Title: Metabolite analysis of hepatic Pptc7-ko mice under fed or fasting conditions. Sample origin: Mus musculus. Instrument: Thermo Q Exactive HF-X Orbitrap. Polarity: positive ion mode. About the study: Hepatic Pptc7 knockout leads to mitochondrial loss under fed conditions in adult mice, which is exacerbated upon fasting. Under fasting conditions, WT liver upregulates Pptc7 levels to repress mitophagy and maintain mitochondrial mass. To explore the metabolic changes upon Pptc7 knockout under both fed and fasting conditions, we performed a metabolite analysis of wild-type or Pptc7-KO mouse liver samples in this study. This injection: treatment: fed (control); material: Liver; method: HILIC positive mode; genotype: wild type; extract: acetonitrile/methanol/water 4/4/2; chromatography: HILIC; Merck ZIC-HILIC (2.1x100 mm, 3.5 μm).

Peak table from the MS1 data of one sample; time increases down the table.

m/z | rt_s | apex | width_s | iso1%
139.1228 | 572 | 3.4e5 | 48 | -
247.0035 | 573 | 7.7e5 | 17 | -
304.0074 | 573 | 4.1e5 | 17 | -
201.1958 | 573 | 6.2e5 | 31 | 13
680.4792 | 574 | 4.9e5 | 40 | -
104.0376 | 575 | 4.9e5 | 5 | -
663.4526 | 577 | 2.7e6 | 40 | 48
186.9951 | 577 | 2.4e6 | 20 | 7
225.2069 | 577 | 1.1e6 | 40 | -
268.9979 | 577 | 9.6e5 | 22 | 9
240.0949 | 577 | 3.6e5 | 5 | -
160.0367 | 577 | 3.2e6 | 5 | 7
146.0186 | 577 | 2.6e6 | 25 | -
688.1554 | 578 | 5.1e5 | 4 | 30
144.1017 | 578 | 5.0e5 | 13 | 8
72.0813 | 579 | 5.1e5 | 32 | -
128.9534 | 579 | 5.1e5 | 17 | -
276.1801 | 580 | 7.7e5 | 8 | 16
100.0872 | 580 | 6.6e5 | 40 | -
410.1043 | 581 | 2.3e6 | 5 | 15
432.0864 | 581 | 9.4e5 | 5 | 16
304.1021 | 582 | 4.7e5 | 5 | 18
164.1279 | 582 | 4.0e5 | 9 | -
220.0689 | 582 | 3.7e5 | 7 | -
174.1235 | 583 | 2.6e6 | 6 | 7
95.0608 | 583 | 5.4e5 | 17 | -
350.1009 | 583 | 3.3e5 | 4 | -
497.1329 | 584 | 1.6e6 | 4 | 21
519.1152 | 584 | 7.2e5 | 4 | 25
138.0548 | 585 | 8.5e5 | 9 | -
148.0342 | 585 | 5.7e5 | 5 | -
378.1323 | 585 | 5.2e5 | 5 | 20
147.0762 | 585 | 6.5e5 | 4 | -
160.0341 | 586 | 2.6e6 | 5 | 6
255.0647 | 586 | 1.1e6 | 5 | 12
685.4345 | 586 | 9.8e5 | 30 | 46
123.0552 | 586 | 8.9e5 | 3 | -
201.0607 | 586 | 3.2e5 | 5 | -
157.0969 | 586 | 1.8e6 | 5 | 9
778.5154 | 586 | 8.4e5 | 5 | 53
